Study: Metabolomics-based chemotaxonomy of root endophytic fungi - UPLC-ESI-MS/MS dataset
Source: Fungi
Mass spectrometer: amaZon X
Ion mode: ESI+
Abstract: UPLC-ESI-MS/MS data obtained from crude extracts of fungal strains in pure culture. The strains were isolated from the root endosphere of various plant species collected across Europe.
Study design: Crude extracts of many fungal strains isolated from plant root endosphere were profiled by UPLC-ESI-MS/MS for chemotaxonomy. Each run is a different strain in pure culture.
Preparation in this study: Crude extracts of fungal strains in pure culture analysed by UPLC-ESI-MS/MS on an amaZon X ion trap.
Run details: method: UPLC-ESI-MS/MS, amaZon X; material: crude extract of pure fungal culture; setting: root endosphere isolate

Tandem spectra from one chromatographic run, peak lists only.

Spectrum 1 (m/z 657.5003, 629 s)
mz:196.0909 ab:33
mz:212.1099 ab:30
mz:214.0563 ab:35
mz:232.1107 ab:23
mz:301.2397 ab:23
mz:427.2251 ab:36
mz:511.2713 ab:21
mz:543.2246 ab:36
mz:598.2603 ab:19
mz:612.2687 ab:80
mz:613.2746 ab:21
mz:638.2781 ab:100
mz:639.2990 ab:65
mz:640.3171 ab:61

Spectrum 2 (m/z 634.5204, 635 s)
mz:218.0585 ab:15
mz:308.1089 ab:30
mz:309.1445 ab:8
mz:336.1506 ab:90
mz:337.1249 ab:19
mz:354.1568 ab:6
mz:421.1832 ab:37
mz:422.2069 ab:11
mz:449.2096 ab:21
mz:521.2182 ab:100
mz:522.2327 ab:25
mz:549.2408 ab:54
mz:550.2343 ab:11

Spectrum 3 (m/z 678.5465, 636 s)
mz:338.1119 ab:11
mz:356.1092 ab:12
mz:358.3022 ab:8
mz:376.3451 ab:12
mz:467.2120 ab:7
mz:481.2189 ab:10
mz:521.1754 ab:8
mz:551.1989 ab:9
mz:565.2437 ab:37
mz:566.2462 ab:7
mz:634.2805 ab:100
mz:635.2678 ab:34
mz:636.3722 ab:8
mz:660.3159 ab:10

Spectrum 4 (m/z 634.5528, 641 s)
mz:218.0366 ab:12
mz:308.1064 ab:43
mz:309.0934 ab:6
mz:326.1474 ab:7
mz:336.1317 ab:23
mz:421.1835 ab:19
mz:449.1948 ab:8
mz:521.2156 ab:100
mz:522.2200 ab:28
mz:549.2159 ab:8

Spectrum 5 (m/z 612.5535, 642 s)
mz:168.0802 ab:6
mz:186.0537 ab:19
mz:196.1137 ab:100
mz:197.1263 ab:19
mz:214.0934 ab:55
mz:215.0296 ab:6
mz:268.0590 ab:4
mz:286.0624 ab:6
mz:370.9857 ab:7
mz:399.1800 ab:28
mz:427.1577 ab:14
mz:499.2393 ab:37
mz:500.2747 ab:20
mz:584.1931 ab:19

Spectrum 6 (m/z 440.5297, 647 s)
mz:216.0430 ab:18
mz:242.0544 ab:5
mz:272.1187 ab:6
mz:284.0725 ab:9
mz:300.0964 ab:5
mz:422.2577 ab:100
mz:423.2624 ab:34
mz:424.2039 ab:5

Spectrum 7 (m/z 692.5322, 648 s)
mz:261.0917 ab:38
mz:303.2670 ab:34
mz:430.3081 ab:48
mz:431.2935 ab:12
mz:515.3290 ab:18
mz:565.2531 ab:11
mz:579.2764 ab:22
mz:620.2955 ab:13
mz:634.2783 ab:100
mz:635.2542 ab:32
mz:647.3267 ab:14
mz:648.3237 ab:19
mz:672.3859 ab:24
mz:687.2927 ab:27

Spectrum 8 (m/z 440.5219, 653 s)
mz:216.0546 ab:16
mz:242.0516 ab:7
mz:272.1485 ab:5
mz:284.1680 ab:6
mz:286.0732 ab:5
mz:296.2845 ab:6
mz:422.2543 ab:100
mz:423.2520 ab:21

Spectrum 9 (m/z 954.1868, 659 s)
mz:427.2133 ab:9
mz:527.2667 ab:12
mz:528.3231 ab:4
mz:612.3627 ab:7
mz:640.3115 ab:100
mz:641.3159 ab:24

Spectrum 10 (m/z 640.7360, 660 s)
mz:186.1448 ab:12
mz:196.1292 ab:100
mz:197.1260 ab:7
mz:214.0793 ab:46
mz:215.0927 ab:7
mz:314.1216 ab:9
mz:427.2307 ab:34
mz:446.0536 ab:5
mz:527.2501 ab:35
mz:528.2239 ab:11
mz:612.2651 ab:21

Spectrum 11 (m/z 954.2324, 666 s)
mz:427.2365 ab:10
mz:527.2582 ab:15
mz:612.2767 ab:6
mz:640.3079 ab:100
mz:641.2990 ab:26

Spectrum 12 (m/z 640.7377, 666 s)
mz:196.0783 ab:100
mz:197.1297 ab:12
mz:214.0970 ab:35
mz:215.0766 ab:6
mz:427.2487 ab:22
mz:428.1868 ab:6
mz:527.2454 ab:36
mz:528.2681 ab:9
mz:612.3037 ab:14
mz:613.2840 ab:5

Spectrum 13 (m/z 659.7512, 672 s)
mz:218.0807 ab:22
mz:232.0879 ab:16
mz:303.2137 ab:13
mz:336.1372 ab:100
mz:354.1227 ab:9
mz:359.2440 ab:13
mz:428.3620 ab:16
mz:449.2378 ab:18
mz:513.3447 ab:18
mz:549.2848 ab:50
mz:641.3820 ab:43
mz:642.3082 ab:69
mz:643.3688 ab:18
mz:644.2671 ab:7

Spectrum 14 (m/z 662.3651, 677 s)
mz:218.0813 ab:13
mz:336.1544 ab:100
mz:337.1385 ab:19
mz:354.1335 ab:10
mz:449.2505 ab:31
mz:450.2379 ab:6
mz:549.2634 ab:92
mz:550.2423 ab:20
mz:643.3592 ab:4

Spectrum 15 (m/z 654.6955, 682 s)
mz:196.1129 ab:90
mz:197.0796 ab:12
mz:210.1246 ab:100
mz:214.0993 ab:57
mz:215.1036 ab:10
mz:228.1356 ab:30
mz:314.1920 ab:13
mz:414.0658 ab:7
mz:427.2020 ab:12
mz:441.2325 ab:30
mz:527.2985 ab:24
mz:541.3009 ab:33
mz:542.2336 ab:17
mz:626.3038 ab:12

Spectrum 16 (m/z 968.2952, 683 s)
mz:441.2588 ab:7
mz:527.2364 ab:7
mz:541.2993 ab:16
mz:626.3221 ab:6
mz:654.2994 ab:100
mz:655.3144 ab:29

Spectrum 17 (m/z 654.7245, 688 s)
mz:186.1667 ab:9
mz:196.1070 ab:80
mz:197.0632 ab:17
mz:200.1674 ab:12
mz:210.1210 ab:100
mz:211.1265 ab:11
mz:214.0699 ab:54
mz:228.1268 ab:38
mz:427.2539 ab:19
mz:441.2257 ab:37
mz:527.2323 ab:30
mz:541.2507 ab:37
mz:542.2853 ab:12
mz:626.2977 ab:24

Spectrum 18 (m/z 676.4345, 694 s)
mz:218.0971 ab:12
mz:232.1001 ab:9
mz:336.1271 ab:100
mz:337.0742 ab:14
mz:350.1761 ab:58
mz:351.0995 ab:10
mz:354.1388 ab:7
mz:449.2304 ab:14
mz:450.2128 ab:6
mz:463.2154 ab:43
mz:549.2468 ab:46
mz:550.2172 ab:7
mz:563.2780 ab:94
mz:564.2681 ab:28

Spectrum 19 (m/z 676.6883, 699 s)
mz:218.0826 ab:11
mz:232.0734 ab:7
mz:336.1347 ab:100
mz:337.1075 ab:17
mz:350.1509 ab:46
mz:351.1479 ab:14
mz:354.1731 ab:9
mz:449.2476 ab:16
mz:463.2337 ab:39
mz:464.2400 ab:7
mz:549.2379 ab:44
mz:550.2428 ab:9
mz:563.2747 ab:96
mz:564.2902 ab:19

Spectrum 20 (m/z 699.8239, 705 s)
mz:196.1122 ab:7
mz:210.1704 ab:11
mz:214.1105 ab:4
mz:441.2771 ab:4
mz:654.3575 ab:100
mz:655.2899 ab:30
mz:656.2807 ab:6

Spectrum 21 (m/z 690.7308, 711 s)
mz:218.0785 ab:6
mz:232.1509 ab:11
mz:233.1120 ab:6
mz:336.1292 ab:43
mz:350.1715 ab:100
mz:351.1169 ab:19
mz:368.1780 ab:9
mz:463.2223 ab:25
mz:464.2237 ab:9
mz:477.2496 ab:15
mz:563.2758 ab:98
mz:564.2870 ab:25
mz:577.2491 ab:52
mz:578.2476 ab:8

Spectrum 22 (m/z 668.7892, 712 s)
mz:196.1366 ab:26
mz:200.1389 ab:7
mz:210.1062 ab:100
mz:211.1120 ab:14
mz:214.0570 ab:13
mz:228.1065 ab:35
mz:328.1472 ab:4
mz:441.2522 ab:27
mz:442.2780 ab:5
mz:455.3051 ab:9
mz:541.2577 ab:44
mz:542.1852 ab:14
mz:555.2495 ab:9
mz:640.3244 ab:16

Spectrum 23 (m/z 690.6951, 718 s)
mz:232.0867 ab:15
mz:336.1491 ab:42
mz:337.1186 ab:9
mz:350.1646 ab:100
mz:351.1615 ab:17
mz:368.1784 ab:10
mz:463.2440 ab:33
mz:464.2792 ab:6
mz:477.2710 ab:12
mz:563.2854 ab:93
mz:564.2844 ab:26
mz:577.2565 ab:53
mz:578.3154 ab:12

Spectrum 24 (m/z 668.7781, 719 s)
mz:196.1089 ab:15
mz:200.0599 ab:6
mz:210.1361 ab:100
mz:211.1363 ab:8
mz:214.1061 ab:7
mz:228.1380 ab:27
mz:441.2861 ab:12
mz:455.2890 ab:5
mz:541.2690 ab:29
mz:542.3058 ab:10
mz:555.2434 ab:7
mz:640.1080 ab:7
mz:640.3666 ab:7

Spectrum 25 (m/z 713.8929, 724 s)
mz:210.1133 ab:19
mz:228.1390 ab:4
mz:441.2393 ab:5
mz:541.2507 ab:5
mz:668.3484 ab:100
mz:669.3458 ab:30
mz:670.3095 ab:4

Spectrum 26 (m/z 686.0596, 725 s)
mz:668.3856 ab:100
mz:669.3375 ab:37
mz:670.3609 ab:5

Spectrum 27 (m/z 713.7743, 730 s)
mz:210.1489 ab:21
mz:228.0778 ab:5
mz:668.3330 ab:100
mz:669.3375 ab:26

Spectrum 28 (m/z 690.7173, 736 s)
mz:218.0547 ab:5
mz:232.1337 ab:14
mz:336.1444 ab:55
mz:337.1736 ab:5
mz:350.1506 ab:100
mz:351.1322 ab:19
mz:354.1779 ab:5
mz:463.2167 ab:25
mz:464.2427 ab:5
mz:477.2137 ab:12
mz:563.2750 ab:85
mz:564.2755 ab:22
mz:577.2909 ab:41
mz:578.2736 ab:14

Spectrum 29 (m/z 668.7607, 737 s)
mz:196.0858 ab:18
mz:210.1319 ab:100
mz:211.1990 ab:7
mz:214.1476 ab:14
mz:228.0936 ab:29
mz:229.1575 ab:6
mz:328.0355 ab:4
mz:441.2954 ab:10
mz:541.2162 ab:19
mz:542.3798 ab:8
mz:555.3027 ab:8
mz:556.2959 ab:7
mz:640.3012 ab:6

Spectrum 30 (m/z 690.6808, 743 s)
mz:218.0483 ab:5
mz:232.1077 ab:17
mz:336.1346 ab:56
mz:337.1706 ab:7
mz:350.1739 ab:100
mz:351.1683 ab:23
mz:368.1486 ab:10
mz:463.2243 ab:28
mz:464.2038 ab:7
mz:477.2793 ab:17
mz:563.2858 ab:97
mz:564.2866 ab:22
mz:577.2982 ab:57
mz:578.2722 ab:18

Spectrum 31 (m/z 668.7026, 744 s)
mz:196.1139 ab:21
mz:200.0765 ab:6
mz:210.1077 ab:100
mz:211.1279 ab:11
mz:214.0941 ab:8
mz:228.0970 ab:34
mz:328.1942 ab:5
mz:441.2371 ab:25
mz:455.2639 ab:10
mz:541.2722 ab:30
mz:542.2571 ab:10
mz:555.3116 ab:9
mz:640.1545 ab:5
mz:650.3703 ab:5

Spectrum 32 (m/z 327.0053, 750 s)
mz:296.3125 ab:100
mz:297.3256 ab:23
mz:310.3177 ab:54

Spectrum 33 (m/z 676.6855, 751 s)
mz:218.1318 ab:16
mz:232.0841 ab:8
mz:336.1684 ab:82
mz:337.1395 ab:10
mz:350.1624 ab:47
mz:351.1628 ab:11
mz:368.1929 ab:8
mz:449.2183 ab:13
mz:463.2035 ab:23
mz:549.2383 ab:36
mz:550.2188 ab:10
mz:563.2518 ab:100
mz:564.2511 ab:25
mz:668.3444 ab:17

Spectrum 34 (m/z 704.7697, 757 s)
mz:232.0745 ab:22
mz:250.1159 ab:5
mz:350.1472 ab:91
mz:351.1753 ab:16
mz:364.1467 ab:5
mz:368.1585 ab:11
mz:477.2921 ab:25
mz:478.3015 ab:8
mz:577.2523 ab:100
mz:578.2812 ab:29
mz:591.2705 ab:4

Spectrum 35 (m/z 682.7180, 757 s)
mz:200.1182 ab:6
mz:210.1218 ab:100
mz:211.1242 ab:9
mz:228.1078 ab:36
mz:328.1569 ab:7
mz:455.2792 ab:23
mz:555.2992 ab:28
mz:556.3015 ab:12
mz:654.2599 ab:8

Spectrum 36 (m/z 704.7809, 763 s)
mz:232.1193 ab:17
mz:250.1841 ab:4
mz:350.1562 ab:100
mz:351.1701 ab:17
mz:368.1954 ab:12
mz:477.2806 ab:28
mz:478.2708 ab:6
mz:577.2233 ab:92
mz:578.2400 ab:16

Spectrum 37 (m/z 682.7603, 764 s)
mz:200.1498 ab:7
mz:210.1122 ab:100
mz:211.0932 ab:6
mz:228.1084 ab:45
mz:455.2555 ab:21
mz:555.2661 ab:40
mz:556.2756 ab:11
mz:654.3823 ab:8
mz:677.3336 ab:4

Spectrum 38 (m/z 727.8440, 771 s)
mz:210.1199 ab:23
mz:211.0894 ab:4
mz:228.1587 ab:7
mz:455.3283 ab:7
mz:555.3209 ab:5
mz:682.3419 ab:100
mz:683.3146 ab:27
mz:684.3451 ab:6

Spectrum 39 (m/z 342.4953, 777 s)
mz:296.3448 ab:10
mz:314.3209 ab:9
mz:324.3488 ab:100
mz:325.3139 ab:24

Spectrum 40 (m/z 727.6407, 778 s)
mz:210.1375 ab:20
mz:211.1404 ab:4
mz:228.1386 ab:7
mz:455.1957 ab:5
mz:555.3137 ab:6
mz:682.3513 ab:100
mz:683.3226 ab:18

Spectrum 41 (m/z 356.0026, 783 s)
mz:296.3002 ab:100
mz:297.2942 ab:25
mz:338.3108 ab:58
mz:339.2896 ab:12

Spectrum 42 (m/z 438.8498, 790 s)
mz:214.0612 ab:26
mz:240.0594 ab:10
mz:282.1501 ab:8
mz:296.3245 ab:25
mz:326.2821 ab:9
mz:352.4266 ab:8
mz:366.3521 ab:56
mz:367.3943 ab:10
mz:370.4046 ab:8
mz:382.3783 ab:7
mz:392.3779 ab:8
mz:420.2943 ab:100
mz:421.3440 ab:25
mz:422.3873 ab:27

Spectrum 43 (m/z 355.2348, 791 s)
mz:282.2911 ab:7
mz:296.3217 ab:100
mz:297.3160 ab:25
mz:338.3322 ab:15

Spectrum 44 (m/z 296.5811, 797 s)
mz:111.0812 ab:100
mz:125.1185 ab:49
mz:177.0844 ab:25
mz:194.9557 ab:5
mz:225.0440 ab:11
mz:226.9894 ab:6
mz:240.2047 ab:44
mz:277.1780 ab:10

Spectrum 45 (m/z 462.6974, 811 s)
mz:148.0397 ab:29
mz:166.0486 ab:100
mz:167.1024 ab:10
mz:296.2971 ab:11
mz:340.3421 ab:7

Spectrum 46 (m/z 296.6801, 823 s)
mz:110.1100 ab:13
mz:111.0861 ab:100
mz:145.0516 ab:4
mz:237.1987 ab:15
mz:240.2648 ab:73
mz:241.0518 ab:7
mz:254.2107 ab:34
mz:277.1777 ab:8

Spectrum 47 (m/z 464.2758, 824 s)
mz:148.0369 ab:16
mz:166.0700 ab:91
mz:167.0605 ab:11
mz:296.3318 ab:87
mz:297.2662 ab:14
mz:322.3151 ab:14
mz:340.3578 ab:100
mz:341.3223 ab:18
mz:368.3084 ab:16
mz:419.3365 ab:9
mz:420.3553 ab:5
mz:444.2690 ab:6
mz:446.3892 ab:29
mz:448.4572 ab:5

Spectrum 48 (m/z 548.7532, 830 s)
mz:206.0333 ab:4
mz:296.3143 ab:9
mz:354.3961 ab:9
mz:504.4107 ab:100
mz:505.4067 ab:40
mz:506.3709 ab:4
mz:516.4036 ab:50
mz:517.3954 ab:17
mz:530.4280 ab:11
mz:531.5054 ab:5
mz:532.4874 ab:5

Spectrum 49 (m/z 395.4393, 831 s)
mz:251.1573 ab:30
mz:269.2134 ab:32
mz:271.1685 ab:10
mz:293.1996 ab:28
mz:294.2223 ab:17
mz:307.2152 ab:19
mz:311.2129 ab:100
mz:312.2106 ab:26
mz:322.3255 ab:44
mz:323.3039 ab:10
mz:325.2291 ab:15
mz:376.3794 ab:26
mz:377.2913 ab:96
mz:378.3078 ab:33

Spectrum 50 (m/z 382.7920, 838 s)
mz:296.3119 ab:100
mz:297.3023 ab:22
mz:310.3067 ab:40
mz:311.3107 ab:7

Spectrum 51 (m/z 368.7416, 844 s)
mz:296.3318 ab:100
mz:297.2725 ab:17
mz:352.3622 ab:14

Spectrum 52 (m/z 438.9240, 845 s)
mz:296.3589 ab:19
mz:324.2967 ab:5
mz:338.3118 ab:34
mz:339.3850 ab:5
mz:366.3276 ab:12
mz:368.3933 ab:40
mz:380.4028 ab:14
mz:392.4054 ab:5
mz:406.3352 ab:12
mz:410.3649 ab:13
mz:420.3916 ab:100
mz:421.3770 ab:27
mz:422.3843 ab:26

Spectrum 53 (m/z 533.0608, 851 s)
mz:206.0406 ab:8
mz:296.3161 ab:22
mz:467.3313 ab:12
mz:502.3584 ab:87
mz:503.3500 ab:9
mz:514.4819 ab:100
mz:515.4388 ab:37
mz:516.4805 ab:11

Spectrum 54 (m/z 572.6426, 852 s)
mz:223.0480 ab:5
mz:296.3355 ab:32
mz:297.3240 ab:8
mz:324.3195 ab:11
mz:325.3802 ab:4
mz:338.3208 ab:12
mz:380.3656 ab:100
mz:381.3518 ab:19
mz:406.4124 ab:38
mz:407.4116 ab:8
mz:554.4683 ab:92
mz:555.4509 ab:39
mz:556.3646 ab:8

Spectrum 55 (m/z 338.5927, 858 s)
mz:121.1374 ab:8
mz:125.1385 ab:8
mz:135.1219 ab:13
mz:149.1452 ab:11
mz:163.1250 ab:19
mz:184.1254 ab:7
mz:191.2019 ab:7
mz:205.1773 ab:9
mz:219.1932 ab:9
mz:268.2772 ab:9
mz:303.2938 ab:94
mz:304.2899 ab:25
mz:321.2789 ab:100
mz:322.2786 ab:19

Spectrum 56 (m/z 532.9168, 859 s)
mz:296.3122 ab:21
mz:502.4207 ab:55
mz:514.4984 ab:100
mz:515.4601 ab:43
mz:516.4603 ab:9

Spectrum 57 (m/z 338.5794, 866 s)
mz:109.0812 ab:5
mz:135.1410 ab:19
mz:142.1290 ab:6
mz:149.1073 ab:17
mz:163.0919 ab:7
mz:191.1147 ab:8
mz:195.1302 ab:5
mz:198.1636 ab:5
mz:233.1663 ab:7
mz:254.2048 ab:9
mz:303.2942 ab:97
mz:304.2995 ab:25
mz:321.2656 ab:100
mz:322.3684 ab:17

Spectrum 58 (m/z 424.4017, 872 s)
mz:296.3518 ab:16
mz:351.3344 ab:9
mz:364.2891 ab:8
mz:382.3432 ab:4
mz:394.3698 ab:4
mz:404.4321 ab:11
mz:406.3601 ab:100
mz:407.3426 ab:27
mz:408.3131 ab:4

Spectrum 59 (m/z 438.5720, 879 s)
mz:160.0854 ab:6
mz:296.2781 ab:100
mz:297.3272 ab:24
mz:338.3382 ab:44
mz:339.3957 ab:7
mz:352.2578 ab:5
mz:366.3396 ab:16
mz:392.2799 ab:54
mz:393.2942 ab:16
mz:410.3468 ab:6
mz:420.3814 ab:28
mz:421.0583 ab:5
mz:421.3890 ab:10
mz:422.3864 ab:11

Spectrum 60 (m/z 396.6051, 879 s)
mz:296.3189 ab:49
mz:297.3201 ab:9
mz:324.3590 ab:100
mz:325.3829 ab:21

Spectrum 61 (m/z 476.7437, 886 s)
mz:165.0261 ab:40
mz:180.0498 ab:29
mz:189.0592 ab:23
mz:217.1066 ab:9
mz:282.3174 ab:17
mz:294.3181 ab:28
mz:295.2775 ab:8
mz:296.3076 ab:36
mz:441.3785 ab:100
mz:442.3721 ab:28
mz:443.3293 ab:10
mz:458.4006 ab:90
mz:459.3899 ab:35
mz:460.4702 ab:7

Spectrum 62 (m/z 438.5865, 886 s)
mz:164.1470 ab:14
mz:296.3241 ab:100
mz:297.3476 ab:19
mz:338.2635 ab:47
mz:339.2768 ab:38
mz:366.2341 ab:34
mz:380.2095 ab:16
mz:392.1928 ab:26
mz:392.3952 ab:35
mz:393.3479 ab:25
mz:394.2890 ab:19
mz:410.3085 ab:22
mz:420.4001 ab:96
mz:421.3028 ab:14

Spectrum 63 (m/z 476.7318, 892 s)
mz:165.0828 ab:36
mz:166.0824 ab:6
mz:180.0712 ab:33
mz:189.0869 ab:21
mz:206.0767 ab:8
mz:282.3104 ab:14
mz:294.3268 ab:28
mz:296.3142 ab:35
mz:297.2654 ab:6
mz:426.3948 ab:9
mz:441.3794 ab:99
mz:442.3916 ab:31
mz:458.3665 ab:100
mz:459.3696 ab:36

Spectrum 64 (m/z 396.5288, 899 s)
mz:296.3054 ab:20
mz:297.3586 ab:6
mz:324.3501 ab:100
mz:325.2963 ab:18

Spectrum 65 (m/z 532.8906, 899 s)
mz:165.0768 ab:5
mz:296.3297 ab:39
mz:297.3690 ab:9
mz:368.3692 ab:100
mz:369.3784 ab:33
mz:464.2350 ab:7
mz:502.3813 ab:25
mz:514.4915 ab:92
mz:515.4914 ab:44
mz:516.4961 ab:10

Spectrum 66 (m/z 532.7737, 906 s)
mz:165.0448 ab:7
mz:296.3223 ab:40
mz:297.2924 ab:8
mz:368.4036 ab:100
mz:369.3681 ab:31
mz:370.3677 ab:4
mz:502.3542 ab:11
mz:514.4659 ab:47
mz:515.4731 ab:20
mz:516.4543 ab:7

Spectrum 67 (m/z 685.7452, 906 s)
mz:196.0177 ab:7
mz:196.1999 ab:8
mz:355.0544 ab:7
mz:515.2362 ab:11
mz:527.2916 ab:11
mz:599.2917 ab:18
mz:639.2199 ab:12
mz:639.9302 ab:9
mz:640.3129 ab:100
mz:641.3864 ab:38
mz:642.3799 ab:12
mz:668.2958 ab:26
mz:669.3535 ab:11
mz:683.3580 ab:17

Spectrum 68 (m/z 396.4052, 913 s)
mz:296.2993 ab:12
mz:324.3220 ab:100
mz:325.3060 ab:23

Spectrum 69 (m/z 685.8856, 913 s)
mz:196.0835 ab:7
mz:296.3246 ab:9
mz:405.1505 ab:6
mz:427.2567 ab:8
mz:515.3618 ab:19
mz:527.2407 ab:5
mz:599.2462 ab:22
mz:640.2896 ab:100
mz:641.3286 ab:24
mz:666.3510 ab:17
mz:667.2357 ab:7
mz:668.1686 ab:15
mz:668.3950 ab:12
mz:669.3397 ab:17

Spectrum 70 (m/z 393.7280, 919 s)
mz:134.1161 ab:8
mz:199.1080 ab:6
mz:211.1180 ab:6
mz:267.1522 ab:19
mz:268.1361 ab:100
mz:269.1530 ab:31
mz:270.1382 ab:6
mz:323.2599 ab:7
mz:335.2741 ab:10
mz:336.1729 ab:5
mz:375.3759 ab:6

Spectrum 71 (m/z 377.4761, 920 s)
mz:183.0969 ab:10
mz:197.1137 ab:9
mz:213.0884 ab:10
mz:251.1125 ab:37
mz:252.1698 ab:10
mz:253.1577 ab:25
mz:269.2103 ab:9
mz:279.1824 ab:10
mz:283.1883 ab:20
mz:293.2160 ab:100
mz:294.1953 ab:18
mz:297.1847 ab:14
mz:307.1681 ab:20
mz:335.2387 ab:12

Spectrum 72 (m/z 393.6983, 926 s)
mz:134.1195 ab:17
mz:211.1635 ab:10
mz:251.1846 ab:11
mz:253.1465 ab:8
mz:267.1691 ab:23
mz:268.1438 ab:100
mz:269.1507 ab:43
mz:297.2152 ab:7
mz:309.1563 ab:7
mz:323.1947 ab:7
mz:335.2448 ab:13
mz:350.3804 ab:16
mz:375.2396 ab:7
mz:376.2994 ab:6

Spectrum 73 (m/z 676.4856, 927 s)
mz:218.1188 ab:14
mz:232.0826 ab:9
mz:336.1539 ab:100
mz:337.1129 ab:16
mz:350.1490 ab:54
mz:351.1019 ab:9
mz:354.1298 ab:12
mz:449.2392 ab:15
mz:463.2608 ab:37
mz:541.3237 ab:11
mz:549.2203 ab:42
mz:550.3052 ab:12
mz:563.2498 ab:94
mz:564.2717 ab:29

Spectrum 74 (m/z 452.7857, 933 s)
mz:296.3319 ab:8
mz:310.3611 ab:16
mz:324.3028 ab:18
mz:338.3513 ab:6
mz:350.3867 ab:7
mz:368.4191 ab:14
mz:380.3650 ab:100
mz:381.3482 ab:30
mz:382.3632 ab:8
mz:420.3954 ab:5
mz:434.4168 ab:12
mz:436.3978 ab:6

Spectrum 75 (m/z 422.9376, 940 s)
mz:294.2679 ab:6
mz:296.3162 ab:64
mz:332.3355 ab:10
mz:333.3936 ab:5
mz:334.3532 ab:47
mz:335.3348 ab:12
mz:350.3258 ab:100
mz:351.3334 ab:24
mz:352.2465 ab:9
mz:404.4170 ab:7
mz:405.3885 ab:4
mz:406.3580 ab:4

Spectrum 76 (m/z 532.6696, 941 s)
mz:296.3068 ab:23
mz:297.3466 ab:5
mz:502.3868 ab:18
mz:514.4597 ab:100
mz:515.4438 ab:41
mz:516.4583 ab:14

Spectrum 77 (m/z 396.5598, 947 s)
mz:324.3192 ab:100
mz:325.3336 ab:22
mz:368.3922 ab:49
mz:369.3902 ab:16

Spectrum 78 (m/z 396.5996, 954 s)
mz:324.3051 ab:100
mz:325.2881 ab:26
mz:368.3562 ab:48
mz:369.3815 ab:8

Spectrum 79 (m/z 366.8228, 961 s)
mz:294.3092 ab:96
mz:295.3267 ab:22
mz:296.3064 ab:41
mz:338.3415 ab:71
mz:339.3430 ab:11
mz:346.4088 ab:5
mz:348.3357 ab:100
mz:349.3185 ab:37

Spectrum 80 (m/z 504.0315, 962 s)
mz:165.0681 ab:31
mz:180.0953 ab:39
mz:189.0744 ab:26
mz:206.0141 ab:100
mz:310.3560 ab:13
mz:322.3238 ab:30
mz:324.3978 ab:26
mz:325.4006 ab:13
mz:454.3327 ab:8
mz:455.4328 ab:10
mz:469.3759 ab:95
mz:470.3723 ab:39
mz:486.4002 ab:94
mz:487.4467 ab:34

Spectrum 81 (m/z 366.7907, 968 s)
mz:294.3084 ab:100
mz:295.3309 ab:21
mz:296.3039 ab:62
mz:338.4063 ab:78
mz:339.3741 ab:11
mz:348.3101 ab:95
mz:349.3329 ab:30

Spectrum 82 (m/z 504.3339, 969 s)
mz:165.0652 ab:10
mz:174.0789 ab:4
mz:180.0772 ab:10
mz:206.0397 ab:100
mz:207.0361 ab:10
mz:322.3902 ab:12
mz:324.2940 ab:8
mz:469.4461 ab:37
mz:470.4319 ab:10
mz:486.3588 ab:32
mz:487.4716 ab:13

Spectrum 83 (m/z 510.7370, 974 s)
mz:296.3328 ab:10
mz:364.3773 ab:100
mz:365.3711 ab:25
mz:368.2952 ab:5
mz:443.3821 ab:11
mz:492.5359 ab:8
mz:493.4928 ab:5

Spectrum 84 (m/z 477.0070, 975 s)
mz:180.0660 ab:8
mz:296.3121 ab:20
mz:406.4071 ab:11
mz:441.3914 ab:11
mz:458.3947 ab:100
mz:459.3739 ab:26
mz:460.3986 ab:18

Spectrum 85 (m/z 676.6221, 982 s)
mz:218.0759 ab:11
mz:232.0800 ab:6
mz:336.1317 ab:93
mz:337.1124 ab:17
mz:350.1271 ab:41
mz:351.1335 ab:7
mz:354.1226 ab:9
mz:449.1717 ab:13
mz:463.2241 ab:23
mz:549.2632 ab:45
mz:550.2689 ab:6
mz:563.2545 ab:100
mz:564.2150 ab:18
mz:565.2690 ab:8

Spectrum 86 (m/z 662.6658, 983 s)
mz:218.0638 ab:10
mz:336.1312 ab:100
mz:337.1425 ab:17
mz:354.1641 ab:15
mz:449.2355 ab:33
mz:450.1811 ab:7
mz:491.3499 ab:5
mz:549.2323 ab:96
mz:550.2605 ab:25
mz:551.2506 ab:5

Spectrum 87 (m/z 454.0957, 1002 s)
mz:143.9907 ab:9
mz:176.0661 ab:7
mz:296.2878 ab:37
mz:297.3324 ab:10
mz:310.2966 ab:17
mz:324.3139 ab:16
mz:325.2414 ab:5
mz:338.3341 ab:16
mz:350.3820 ab:6
mz:380.3614 ab:8
mz:382.3517 ab:100
mz:383.3686 ab:25
mz:422.3427 ab:10
mz:436.3687 ab:6

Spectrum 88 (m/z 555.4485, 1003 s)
mz:277.0330 ab:22
mz:297.2501 ab:22
mz:298.2441 ab:28
mz:327.2003 ab:50
mz:371.1484 ab:20
mz:392.3878 ab:25
mz:393.3965 ab:21
mz:423.2718 ab:31
mz:449.2010 ab:27
mz:467.1442 ab:27
mz:511.2058 ab:100
mz:512.2748 ab:21
mz:524.1756 ab:21
mz:537.1896 ab:29

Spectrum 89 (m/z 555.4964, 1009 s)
mz:261.1176 ab:17
mz:325.1884 ab:18
mz:371.2286 ab:21
mz:384.3849 ab:18
mz:392.4143 ab:100
mz:393.4019 ab:49
mz:394.3296 ab:17
mz:423.2975 ab:21
mz:467.1983 ab:19
mz:511.1978 ab:52
mz:512.2621 ab:22
mz:537.1576 ab:29
mz:538.4244 ab:18
mz:539.3505 ab:19

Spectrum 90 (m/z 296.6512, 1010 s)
mz:111.0772 ab:100
mz:125.0491 ab:35
mz:127.0749 ab:88
mz:139.0122 ab:77
mz:149.0219 ab:91
mz:167.9595 ab:44
mz:194.9590 ab:32
mz:217.1539 ab:62
mz:219.1470 ab:31
mz:236.1840 ab:68
mz:253.1149 ab:58
mz:254.2761 ab:46
mz:255.2978 ab:65
mz:275.1780 ab:89

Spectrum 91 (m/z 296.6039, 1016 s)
mz:128.0167 ab:57
mz:131.0529 ab:72
mz:155.9901 ab:31
mz:160.8654 ab:36
mz:188.0843 ab:50
mz:196.9865 ab:9
mz:219.1469 ab:69
mz:222.9592 ab:80
mz:244.1151 ab:53
mz:251.1420 ab:11
mz:252.8913 ab:82
mz:254.1553 ab:56
mz:254.3007 ab:43
mz:277.0842 ab:100
